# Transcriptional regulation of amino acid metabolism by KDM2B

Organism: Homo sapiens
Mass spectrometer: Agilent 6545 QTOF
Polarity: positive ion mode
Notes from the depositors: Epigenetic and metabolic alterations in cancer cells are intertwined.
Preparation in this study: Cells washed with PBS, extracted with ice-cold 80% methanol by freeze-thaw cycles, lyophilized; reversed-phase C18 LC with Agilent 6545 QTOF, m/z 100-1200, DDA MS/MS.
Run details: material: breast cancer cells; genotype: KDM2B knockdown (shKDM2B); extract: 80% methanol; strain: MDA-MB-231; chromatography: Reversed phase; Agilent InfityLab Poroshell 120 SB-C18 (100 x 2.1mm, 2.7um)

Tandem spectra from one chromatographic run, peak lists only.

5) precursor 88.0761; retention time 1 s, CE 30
> 70.0663	23
> 72.9988	2
> 88.0764	100

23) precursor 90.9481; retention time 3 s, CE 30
> 55.9354	21
> 60.0452	23
> 72.0818	67
> 72.9380	100
> 90.9481	52

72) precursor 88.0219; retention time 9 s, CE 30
> 70.0663	100
> 72.9988	8

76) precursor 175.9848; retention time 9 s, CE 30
> 74.9384	5
> 88.0221	100
> 114.9569	27
> 115.9642	15
> 116.9727	11
> 117.9800	21
> 130.0325	86
> 131.0359	5
> 132.9671	10
> 143.9590	4
> 161.9705	7

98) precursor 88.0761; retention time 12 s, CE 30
> 70.0663	24
> 72.9987	2
> 88.0763	100

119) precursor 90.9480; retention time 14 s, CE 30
> 55.9354	18
> 64.9337	9
> 69.9723	8
> 72.0818	53
> 72.9379	100
> 73.0485	9
> 84.0148	9
> 90.9481	47

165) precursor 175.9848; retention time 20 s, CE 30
> 88.0223	100
> 114.9571	27
> 115.9644	13
> 116.9717	9
> 117.9802	19
> 130.0326	87
> 131.0358	5
> 132.9670	11
> 161.9687	6

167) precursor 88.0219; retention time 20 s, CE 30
> 70.0657	100
> 72.9988	8

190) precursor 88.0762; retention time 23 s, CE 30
> 70.0663	24
> 72.9988	2
> 88.0763	100

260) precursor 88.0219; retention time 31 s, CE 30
> 70.0657	100
> 72.9988	9

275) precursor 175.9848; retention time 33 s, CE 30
> 88.0222	100
> 114.9572	19
> 115.9645	11
> 116.9717	9
> 117.9801	14
> 130.0327	83
> 131.0359	6
> 132.9670	7
> 161.9691	4

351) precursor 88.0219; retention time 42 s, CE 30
> 70.0663	100
> 72.9988	8

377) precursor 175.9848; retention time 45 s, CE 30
> 88.0222	100
> 89.0254	4
> 114.9571	23
> 115.9643	15
> 116.9718	9
> 117.9801	16
> 130.0326	90
> 131.0362	5
> 132.9672	9
> 143.9592	5
> 161.9706	5

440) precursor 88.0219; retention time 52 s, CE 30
> 70.0662	100
> 72.9988	10

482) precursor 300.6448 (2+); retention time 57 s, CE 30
> 57.0710	18
> 61.0112	6
> 71.0864	19
> 74.0609	24
> 75.0271	7
> 77.0064	5
> 85.1018	11
> 86.0607	36
> 93.0376	5
> 98.0607	10
> 110.0610	10
> 117.0737	11
> 140.0702	7
> 158.0814	17
> 176.0915	61
> 221.1232	8
> 246.1205	12
> 263.1462	100
> 264.1498	8
> 407.1909	41
> 408.1945	7
> 425.2005	55
> 426.2004	9

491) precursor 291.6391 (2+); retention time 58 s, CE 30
> 58.0660	5
> 71.1130	7
> 74.0609	21
> 86.0606	41
> 98.0608	10
> 110.0599	10
> 140.0702	5
> 158.0813	13
> 176.0916	54
> 221.1237	8
> 246.1207	13
> 247.1787	6
> 253.8808	13
> 256.1356	7
> 263.1466	61
> 264.1492	6
> 365.1622	8
> 390.1616	13
> 407.1910	100
> 408.1897	14

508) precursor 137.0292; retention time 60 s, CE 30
> 68.9832	28
> 71.0738	65
> 74.9538	74
> 84.0813	40
> 86.9935	47
> 90.9482	92
> 101.0083	37
> 118.9425	100

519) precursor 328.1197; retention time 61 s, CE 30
> 98.9846	18
> 214.1394	100
> 215.1416	9

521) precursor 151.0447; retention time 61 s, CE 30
> 56.9431	5
> 68.9831	22
> 72.9379	8
> 74.9538	8
> 86.9934	35
> 88.9689	21
> 90.9481	7
> 101.0092	49
> 104.9634	32
> 114.9875	26
> 119.0188	100
> 120.0198	6
> 122.9742	4
> 132.9977	50
> 137.0294	12

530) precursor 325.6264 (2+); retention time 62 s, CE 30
> 52.4642	11
> 70.1620	35
> 74.0609	66
> 80.9483	48
> 92.7565	11
> 94.2650	11
> 97.1008	11
> 97.7282	11
> 98.0608	18
> 103.2936	11
> 128.0708	13
> 162.9116	12
> 173.0726	16
> 176.0916	49
> 179.5892	46
> 186.0807	27
> 192.0794	14
> 195.0860	20
> 201.0848	16
> 206.0764	12
> 215.0817	16
> 218.5394	12
> 223.0763	14
> 233.0597	15
> 257.0830	13
> 258.0790	20
> 263.1461	100
> 264.1492	16
> 272.9720	12
> 291.2653	14
> 303.1240	26
> 304.1276	12
> 352.1642	15
> 371.1516	50
> 407.1907	13
> 561.0306	13

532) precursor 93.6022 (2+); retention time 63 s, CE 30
> 57.0583	53
> 58.0660	20
> 70.0657	8
> 71.0738	100
> 71.5754	8
> 72.0817	29
> 84.0813	17
> 85.0891	14
> 112.1129	33

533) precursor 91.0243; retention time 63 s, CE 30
> 55.9354	4
> 65.0395	5
> 70.9989	6
> 72.0817	35
> 72.9379	20
> 73.0846	100
> 77.0089	5

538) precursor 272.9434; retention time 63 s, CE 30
> 90.9778	100

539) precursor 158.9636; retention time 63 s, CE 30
> 72.0451	5
> 90.9778	100
> 96.9630	6

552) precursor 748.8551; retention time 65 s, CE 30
> 90.9769	45
> 158.9637	48
> 204.9558	8
> 226.9528	100
> 272.9463	71
> 273.9457	9
> 340.9323	9

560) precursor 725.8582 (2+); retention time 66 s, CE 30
> 106.9512	13
> 158.9634	94
> 216.9240	21
> 226.9522	100
> 316.8681	12
> 322.8850	29
> 338.8633	42
> 350.8286	17
> 362.9274	12
> 384.8616	18
> 390.8737	13
> 408.7909	18
> 418.8199	38
> 441.8210	14
> 452.8190	75
> 454.7940	12
> 458.8574	18
> 475.8141	16
> 476.7804	97
> 486.8120	87
> 520.8107	15
> 526.8463	30
> 544.7742	51
> 566.7050	13
> 594.7336	20
> 594.8450	12
> 612.7367	57
> 622.7858	26
> 634.7181	27
> 680.7428	52
> 690.7759	28
> 748.7370	50
> 758.7651	24
> 816.7256	14
> 844.6725	17
> 912.6623	19

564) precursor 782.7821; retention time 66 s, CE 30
> 80.9483	16
> 82.9455	5
> 90.9769	39
> 96.9221	10
> 106.9516	5
> 158.9635	18
> 216.9239	7
> 226.9526	10
> 312.8583	4
> 314.8562	7
> 322.8857	10
> 328.8315	7
> 338.8631	7
> 350.8336	5
> 396.8341	9
> 418.8199	20
> 436.8342	27
> 442.7982	5
> 464.8174	10
> 476.7820	5
> 486.8112	100
> 504.8180	13
> 525.7451	5
> 554.7963	23

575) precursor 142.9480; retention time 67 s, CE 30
> 86.9528	11
> 124.9376	100
> 134.0971	13
> 142.9485	83

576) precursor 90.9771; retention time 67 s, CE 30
> 62.2092	60
> 72.8382	52
> 73.0847	100

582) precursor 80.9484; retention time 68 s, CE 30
> 51.9483	1
> 52.2995	1
> 80.9484	100

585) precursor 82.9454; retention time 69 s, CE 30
> 71.6829	3
> 82.9456	100

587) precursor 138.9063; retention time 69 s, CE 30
> 71.1489	5
> 80.9484	100

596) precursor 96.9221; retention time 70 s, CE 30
> 51.5157	3
> 71.1267	8
> 77.1694	3
> 91.4239	3
> 96.9223	100

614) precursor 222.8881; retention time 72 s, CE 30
> 96.9223	16
> 164.9301	100

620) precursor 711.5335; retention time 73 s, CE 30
> 80.9483	100
> 82.9455	34
> 96.9222	45
> 98.9192	17
> 104.1078	19
> 112.8962	24
> 164.0296	13
> 169.0579	10
> 180.9043	12
> 191.0406	97
> 203.0512	29
> 207.0139	10
> 221.0176	10
> 244.8693	17
> 302.8287	74
> 304.8278	39
> 318.8030	18
> 320.7989	29
> 322.7982	10
> 360.7865	25
> 362.7857	24
> 364.8315	13
> 378.7604	11
> 386.8079	27
> 402.7872	16
> 420.7448	12
> 422.7903	12
> 444.7696	50
> 460.7468	12
> 462.7419	14
> 478.7022	14
> 497.8878	16
> 502.7277	25
> 519.8733	21
> 621.8114	13
> 639.8264	11

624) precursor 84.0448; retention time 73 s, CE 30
> 56.0503	35
> 84.0455	100

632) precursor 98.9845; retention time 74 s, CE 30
> 80.9746	3
> 98.9846	100

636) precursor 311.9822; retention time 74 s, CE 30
> 164.9300	100
> 191.0406	17
> 192.0238	8
> 214.0054	19

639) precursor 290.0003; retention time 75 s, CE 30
> 62.9827	4
> 124.9377	5
> 142.9487	70
> 169.9853	30
> 174.0136	11
> 174.9974	6
> 191.0408	29
> 192.0238	100

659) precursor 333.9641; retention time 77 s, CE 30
> 142.9487	6
> 164.9300	65
> 180.9043	5
> 214.0057	100
> 315.9566	5
> 333.9659	6
